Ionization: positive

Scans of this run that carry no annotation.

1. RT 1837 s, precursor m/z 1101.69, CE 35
1083.59 264
1043.41 150
891.33 63
665.22 999
647.26 273
607.27 72
504.22 71
486.27 59
485.25 169
339.10 52

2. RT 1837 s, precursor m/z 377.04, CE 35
309.02 999
308.01 317

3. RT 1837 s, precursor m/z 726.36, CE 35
708.09 135
707.38 337
613.69 367
609.17 999
608.37 188
562.36 276
561.12 137
483.44 118
251.14 120
247.40 184

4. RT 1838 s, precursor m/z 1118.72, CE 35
1100.99 107
1070.39 999
665.37 275

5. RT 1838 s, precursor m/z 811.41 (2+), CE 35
1165.55 90
1164.55 147
793.22 88
788.14 160
737.49 193
736.60 999
722.54 107
680.98 106
680.11 504
666.02 105

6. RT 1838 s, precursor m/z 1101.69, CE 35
1083.55 318
1043.54 182
970.52 65
665.32 999
647.42 255
607.29 112
504.28 56
486.28 86
485.28 182
339.26 58

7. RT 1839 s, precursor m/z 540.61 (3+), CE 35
680.38 999
527.62 547
523.53 862
491.25 587
480.15 711
454.97 588
454.31 393
438.42 775
327.30 815
321.33 751

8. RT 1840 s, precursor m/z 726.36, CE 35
709.30 126
708.45 197
707.38 186
680.10 180
638.83 153
627.71 187
610.30 196
609.24 999
565.64 145
540.83 393

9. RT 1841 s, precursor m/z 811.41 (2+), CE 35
1165.57 168
1164.53 127
788.29 210
737.44 307
736.72 999
728.16 91
722.63 168
681.00 116
680.20 489
666.55 131

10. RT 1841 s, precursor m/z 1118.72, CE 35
1054.36 327
1021.51 872
613.47 999
580.37 338
501.92 277

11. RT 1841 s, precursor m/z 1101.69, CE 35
1083.76 290
1043.40 185
970.52 64
891.58 97
665.30 999
647.23 330
607.38 125
486.37 103
485.36 234
339.27 46

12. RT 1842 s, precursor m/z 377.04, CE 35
309.02 999
308.12 394

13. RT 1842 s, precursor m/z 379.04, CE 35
311.00 999
310.01 294

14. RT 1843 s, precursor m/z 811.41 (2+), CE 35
1165.58 135
1164.54 136
793.66 90
788.19 160
737.48 204
736.65 999
722.63 122
680.96 116
680.17 506
666.15 161

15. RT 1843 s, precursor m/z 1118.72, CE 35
1096.09 367
1088.62 317
1080.98 441
1078.43 999
1060.54 683
614.20 77
486.24 179

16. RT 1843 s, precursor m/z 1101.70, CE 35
1083.58 358
1043.51 230
970.65 76
892.37 100
891.33 78
665.35 999
647.24 334
607.40 117
486.27 83
485.29 166

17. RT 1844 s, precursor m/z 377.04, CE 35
308.98 999
307.99 279

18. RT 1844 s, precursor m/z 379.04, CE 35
310.95 999
309.98 311

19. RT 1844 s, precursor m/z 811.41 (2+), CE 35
1165.55 176
1164.49 114
793.64 94
788.23 205
737.46 265
736.67 999
722.74 126
681.01 109
680.18 478
666.16 149

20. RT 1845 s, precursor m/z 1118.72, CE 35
1091.95 999
1030.87 950
892.47 871
721.85 171
648.45 598
644.18 364
543.39 411

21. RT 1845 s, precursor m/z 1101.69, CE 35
1083.56 266
1043.44 200
892.38 83
891.31 64
665.32 999
647.39 315
607.36 72
486.30 66
485.23 221
339.10 44

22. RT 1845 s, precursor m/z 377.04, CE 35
308.97 999
308.00 293

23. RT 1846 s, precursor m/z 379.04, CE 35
310.99 999
310.00 312

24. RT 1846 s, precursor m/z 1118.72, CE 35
1100.87 688
1097.02 917
1090.91 680
938.59 584
879.80 588
811.27 436
776.22 999
744.56 259

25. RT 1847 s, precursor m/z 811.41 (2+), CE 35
1165.50 110
1164.55 135
1065.42 80
788.56 144
737.46 226
736.60 999
722.97 141
681.01 107
680.11 484
666.57 93

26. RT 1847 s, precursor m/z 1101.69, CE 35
1083.56 342
1043.50 164
970.49 63
891.50 62
665.24 999
647.34 284
607.32 102
486.33 79
485.30 164
339.13 56

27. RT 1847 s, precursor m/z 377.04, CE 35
309.01 999
307.98 285

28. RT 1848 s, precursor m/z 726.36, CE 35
707.73 366
696.27 342
666.23 261
654.49 137
628.38 414
612.69 363
609.25 999
597.22 222
562.39 228
384.36 205

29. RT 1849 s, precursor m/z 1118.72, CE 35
1100.39 163
1058.45 369
1002.52 177
486.20 999

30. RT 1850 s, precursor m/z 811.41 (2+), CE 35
1221.60 69
1165.55 115
1164.57 135
793.13 76
788.16 157
737.50 147
736.64 999
680.97 87
680.11 424
666.13 126

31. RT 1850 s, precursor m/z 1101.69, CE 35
1083.64 292
1043.41 183
970.37 72
892.43 54
891.35 62
665.31 999
647.30 266
607.18 79
486.25 81
485.28 179

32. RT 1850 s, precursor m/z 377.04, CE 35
308.93 999
307.95 308

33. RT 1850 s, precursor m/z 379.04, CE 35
310.98 999
310.00 310

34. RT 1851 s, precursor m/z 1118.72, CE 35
1100.36 225
1061.89 504
1060.57 883
910.32 906
807.78 999
741.58 480
682.24 330
602.68 543
582.40 228

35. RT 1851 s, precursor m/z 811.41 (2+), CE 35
1165.56 132
1164.55 144
793.52 128
788.16 164
737.51 169
736.67 999
722.69 128
680.99 115
680.15 481
666.16 111

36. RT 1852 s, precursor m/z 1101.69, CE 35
1083.62 270
1043.37 188
970.50 53
891.60 117
665.23 999
647.24 303
607.22 97
504.23 55
486.21 59
485.24 160

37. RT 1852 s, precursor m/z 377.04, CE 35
309.01 999
308.00 303

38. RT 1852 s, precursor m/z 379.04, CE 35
310.98 999
310.00 316

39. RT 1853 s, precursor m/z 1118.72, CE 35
1118.66 296
1090.44 843
1086.94 664
1079.69 507
892.67 999
776.21 244

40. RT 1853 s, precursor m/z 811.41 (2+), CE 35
1165.59 114
1164.56 146
1065.52 84
788.17 197
737.41 187
736.64 999
722.67 149
680.49 338
679.80 235
666.14 128

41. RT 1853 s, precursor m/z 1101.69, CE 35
1083.54 247
1043.41 184
892.44 80
891.39 73
665.20 999
647.33 232
607.34 88
486.21 103
485.25 178
339.17 80

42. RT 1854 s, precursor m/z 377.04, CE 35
309.02 999
308.03 309

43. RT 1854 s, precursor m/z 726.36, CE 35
708.00 98
707.37 214
612.12 365
609.46 999
608.65 384
568.78 135
526.19 237
515.22 139
514.40 108
257.50 209

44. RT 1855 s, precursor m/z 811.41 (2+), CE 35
1165.56 133
1164.64 105
1066.41 78
793.24 80
788.61 214
737.49 301
736.72 999
722.75 183
680.31 666
666.21 96

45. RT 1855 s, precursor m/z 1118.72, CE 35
1100.56 894
1060.74 214
987.53 798
679.97 999
613.98 783
567.90 216
561.50 370
486.22 520

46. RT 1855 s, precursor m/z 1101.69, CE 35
1083.67 325
1043.41 228
892.38 75
891.36 88
665.33 999
647.29 323
607.32 106
486.17 71
485.30 249
339.17 73

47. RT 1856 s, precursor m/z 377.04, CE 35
308.95 999
307.99 314

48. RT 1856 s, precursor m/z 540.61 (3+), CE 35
977.25 80
736.76 999
679.41 100
533.33 88
525.66 126
512.33 71
491.54 243
482.20 141
441.69 93
369.21 83

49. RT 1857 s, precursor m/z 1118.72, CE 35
1100.51 274
1090.52 388
1019.38 234
794.89 909
682.23 999
663.58 508

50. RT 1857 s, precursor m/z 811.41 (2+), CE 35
1165.58 110
1164.50 157
793.68 90
788.12 195
737.48 180
736.63 999
723.08 85
680.99 99
680.12 496
666.11 122

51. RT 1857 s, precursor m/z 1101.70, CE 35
1083.58 336
1043.52 191
970.51 71
891.42 62
665.33 999
647.27 307
607.32 124
486.29 73
485.29 178
339.22 61

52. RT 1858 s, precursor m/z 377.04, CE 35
308.96 999
307.98 285

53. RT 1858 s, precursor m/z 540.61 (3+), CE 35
736.40 999
497.16 120
496.16 156
480.01 330
440.24 111
378.06 115
361.11 232
354.32 116
327.29 137
312.19 143

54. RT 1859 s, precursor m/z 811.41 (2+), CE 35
1222.57 94
1165.63 187
788.41 129
737.48 330
736.73 999
728.07 98
722.78 127
680.99 179
680.20 496
666.26 145

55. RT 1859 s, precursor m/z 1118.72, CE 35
1056.63 999
946.16 737
485.47 577

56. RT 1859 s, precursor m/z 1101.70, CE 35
1083.55 330
1043.42 188
970.44 64
892.40 58
891.40 66
665.23 999
647.30 296
607.27 110
486.27 78
485.25 186

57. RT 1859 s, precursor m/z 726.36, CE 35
710.31 181
708.23 162
689.98 112
661.52 299
609.20 999
607.93 261
597.29 165
472.15 128
451.76 189
384.43 137

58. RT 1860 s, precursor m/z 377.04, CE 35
309.02 999
307.97 316

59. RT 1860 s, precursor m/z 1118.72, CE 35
1060.40 63
990.62 121
928.45 571
903.46 332
682.00 113
681.34 999
343.13 75

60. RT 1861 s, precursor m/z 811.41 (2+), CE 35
1165.57 166
1164.50 152
1065.41 92
788.19 170
737.01 999
736.30 373
722.68 92
680.98 144
680.20 495
666.14 110

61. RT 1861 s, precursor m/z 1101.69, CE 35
1083.66 312
1043.39 169
988.52 60
970.48 62
665.28 999
647.27 395
607.28 130
486.24 118
485.23 200
339.08 77

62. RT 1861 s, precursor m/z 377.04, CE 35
308.94 999
307.99 323

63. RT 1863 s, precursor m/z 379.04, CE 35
310.96 999
309.98 310

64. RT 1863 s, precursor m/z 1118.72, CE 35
1118.35 464
1100.70 159
1075.67 583
1061.67 626
989.46 574
920.19 150
876.36 999
736.97 370

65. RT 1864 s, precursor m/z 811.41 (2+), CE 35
1165.59 132
1164.57 169
793.18 88
788.17 209
737.46 224
736.59 999
722.70 126
680.50 345
679.80 280
666.50 78

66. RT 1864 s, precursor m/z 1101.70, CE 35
1083.53 315
1043.49 165
891.54 65
665.25 999
647.26 344
607.28 95
504.34 61
486.09 115
485.23 181
339.12 60

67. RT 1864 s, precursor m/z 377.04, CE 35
308.99 999
308.04 356

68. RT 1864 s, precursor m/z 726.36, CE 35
707.35 247
699.23 91
695.94 145
695.24 145
609.26 999
595.90 176
531.31 287
514.31 79
459.45 97
441.28 145

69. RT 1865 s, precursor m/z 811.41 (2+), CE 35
1165.61 177
1164.54 150
1065.53 97
788.54 187
737.11 999
736.47 564
723.04 181
681.13 165
680.15 596
666.60 147

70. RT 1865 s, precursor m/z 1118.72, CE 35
1090.45 999
1058.20 163
955.80 458
907.55 661
633.49 275

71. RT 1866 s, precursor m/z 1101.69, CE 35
1083.72 274
1043.56 191
970.40 63
891.54 76
665.34 999
647.25 282
607.31 128
486.18 73
485.29 200
339.34 66

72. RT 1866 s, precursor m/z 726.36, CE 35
708.23 684
695.38 201
642.12 191
614.51 311
609.42 999
608.76 550
607.33 267
571.13 231
565.08 206
458.38 189

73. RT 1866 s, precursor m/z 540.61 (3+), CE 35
736.63 999
627.26 308
523.59 365
522.03 823
506.02 778
469.77 572
447.66 237
361.31 428
284.26 206
158.97 260

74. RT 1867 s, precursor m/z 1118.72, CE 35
1061.52 924
776.98 748
609.66 786
550.27 999
431.39 892

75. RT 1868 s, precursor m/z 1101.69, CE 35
1083.57 381
1043.53 154
892.39 57
891.29 82
665.25 999
647.34 315
607.29 91
486.27 96
485.24 202
339.26 66

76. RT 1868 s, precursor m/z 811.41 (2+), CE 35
1165.63 112
1164.54 156
788.62 138
787.82 116
737.57 192
736.58 999
722.66 137
680.88 90
680.13 499
666.18 134

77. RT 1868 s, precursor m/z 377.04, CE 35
308.98 999
307.94 332

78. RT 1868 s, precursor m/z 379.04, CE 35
310.96 999
309.97 318

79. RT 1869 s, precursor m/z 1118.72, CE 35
1100.53 949
908.24 836
902.46 483
809.65 327
667.06 999
541.49 300
330.28 257

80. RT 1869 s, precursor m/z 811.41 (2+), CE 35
1165.54 115
1164.54 158
788.15 176
737.51 142
736.64 999
723.24 88
722.44 67
680.95 96
680.09 478
666.15 131

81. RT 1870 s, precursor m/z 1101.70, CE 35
1083.65 253
1043.47 169
970.37 61
891.38 78
665.33 999
647.38 257
607.31 100
486.15 64
485.25 192
339.26 58

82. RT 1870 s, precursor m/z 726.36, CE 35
710.84 428
707.68 553
680.36 382
636.01 503
626.97 558
609.40 999
608.74 562
544.96 426
485.47 320
400.56 472

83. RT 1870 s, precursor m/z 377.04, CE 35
309.01 999
308.01 286

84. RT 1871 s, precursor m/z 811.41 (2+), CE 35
1165.58 116
1164.55 168
793.65 106
788.16 182
737.49 199
736.64 999
722.35 92
680.51 329
679.81 268
666.16 132

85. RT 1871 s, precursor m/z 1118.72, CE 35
1100.71 999
1087.76 343
836.98 702
487.26 591
442.53 273

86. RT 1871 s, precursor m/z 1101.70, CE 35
1083.67 278
1043.42 168
988.35 59
891.48 79
665.25 999
647.20 283
607.32 115
486.23 100
485.30 165
339.27 55

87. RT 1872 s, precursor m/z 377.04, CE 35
308.99 999
308.00 300

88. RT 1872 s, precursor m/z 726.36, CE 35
718.03 359
708.06 946
703.01 491
696.13 518
636.46 463
631.37 557
609.45 999
380.22 288
318.90 392
259.13 430

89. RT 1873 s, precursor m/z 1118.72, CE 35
962.96 999
849.61 608
775.53 725
682.32 416

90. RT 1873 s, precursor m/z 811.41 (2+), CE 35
1165.57 141
1164.55 164
793.57 111
788.12 232
737.12 999
736.33 558
723.05 114
680.98 131
680.12 619
666.13 215

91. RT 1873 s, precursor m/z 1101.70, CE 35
1083.60 290
1043.45 193
892.38 55
891.27 61
665.34 999
647.26 307
607.21 76
486.28 105
485.22 147
339.18 56

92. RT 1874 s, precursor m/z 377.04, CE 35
309.00 999
308.00 323

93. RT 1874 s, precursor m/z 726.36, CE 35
711.90 163
686.74 372
683.15 218
669.02 285
627.56 154
609.09 999
607.80 211
397.45 263
335.73 132
261.04 177

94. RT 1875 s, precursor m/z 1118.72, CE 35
1108.73 590
1020.10 256
956.89 253
908.53 155
816.80 198
775.54 219
620.31 229
614.30 999
466.06 169

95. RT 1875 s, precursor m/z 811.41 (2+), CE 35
1221.65 66
1165.53 93
1164.52 156
793.24 86
788.12 186
737.46 185
736.62 999
722.62 116
680.14 491
666.12 112

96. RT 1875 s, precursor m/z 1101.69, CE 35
1083.56 294
1043.55 198
892.31 58
891.32 91
665.32 999
647.43 274
607.34 107
504.23 55
486.30 81
485.22 197

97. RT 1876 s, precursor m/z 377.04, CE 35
308.97 999
307.98 313

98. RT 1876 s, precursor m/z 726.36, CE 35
710.96 159
710.11 129
682.50 157
644.92 157
626.45 361
609.77 108
609.16 999
608.21 297
594.93 438
533.81 209

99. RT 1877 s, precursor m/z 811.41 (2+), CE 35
1165.48 160
1164.47 115
789.02 76
788.23 153
736.99 999
736.30 373
722.50 92
680.93 145
680.15 533
666.16 106

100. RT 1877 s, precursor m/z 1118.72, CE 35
1048.02 999
1008.22 447
987.53 396
954.61 531
859.57 225
775.87 146
667.29 338
486.54 230
463.25 449
357.46 165

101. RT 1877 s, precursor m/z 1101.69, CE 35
1083.64 281
1043.39 179
892.43 76
891.42 71
665.26 999
647.29 358
607.34 99
486.28 56
485.33 163
339.33 52

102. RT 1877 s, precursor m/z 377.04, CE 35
308.98 999
308.00 298

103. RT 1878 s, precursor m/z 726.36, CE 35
707.28 437
667.38 289
623.41 284
609.41 999
608.21 347
433.16 476
383.04 424
353.07 208
351.01 360
226.96 317

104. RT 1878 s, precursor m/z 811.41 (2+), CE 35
1165.62 119
1164.60 153
1065.53 84
788.18 174
737.44 232
736.62 999
723.19 101
681.08 120
680.10 469
666.13 114

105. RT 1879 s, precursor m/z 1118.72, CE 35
998.83 418
908.64 348
838.71 510
759.98 999
648.81 291

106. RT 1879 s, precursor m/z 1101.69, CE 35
1083.68 265
1043.59 232
970.58 57
892.43 60
891.35 60
665.27 999
647.39 324
607.34 90
486.18 71
485.29 179

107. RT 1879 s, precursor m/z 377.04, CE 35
309.00 999
308.02 311

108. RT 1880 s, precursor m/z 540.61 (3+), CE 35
642.68 429
522.45 999
512.18 726
503.63 521
482.88 599
471.55 539
469.32 429
449.22 404
327.45 891
288.41 816

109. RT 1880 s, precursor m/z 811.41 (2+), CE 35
1221.66 68
1165.55 111
1164.56 174
793.30 78
788.14 165
737.45 178
736.62 999
681.04 97
680.15 508
666.10 112

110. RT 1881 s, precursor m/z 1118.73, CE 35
1118.88 96
988.66 394
744.69 280
663.36 343
647.36 123
389.38 999

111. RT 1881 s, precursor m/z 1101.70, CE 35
1083.68 295
1043.42 215
970.49 60
892.43 54
891.42 98
665.25 999
647.36 299
607.36 89
486.36 58
485.30 184

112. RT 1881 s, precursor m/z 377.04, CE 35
308.97 999
307.99 298

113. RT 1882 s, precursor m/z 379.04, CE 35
311.00 999
309.99 286

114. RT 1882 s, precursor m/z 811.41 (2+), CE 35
1165.53 188
1164.55 106
793.65 110
788.22 173
737.54 263
736.78 999
722.77 129
681.05 133
680.18 443
666.29 121

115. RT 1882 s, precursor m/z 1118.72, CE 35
1100.49 355
1083.01 195
1050.32 629
842.86 195
795.07 187
794.28 443
776.22 103
682.46 190
491.49 143
486.62 999

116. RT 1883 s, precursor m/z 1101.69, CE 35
1083.50 305
1043.36 194
970.43 42
891.44 63
665.25 999
647.35 283
607.34 82
486.27 71
485.25 156
339.17 44

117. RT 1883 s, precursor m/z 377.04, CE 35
309.00 999
307.98 324

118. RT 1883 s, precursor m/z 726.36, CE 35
712.39 124
708.39 186
707.13 220
643.11 223
627.24 127
609.42 999
608.11 396
595.36 205
494.54 138
277.56 352
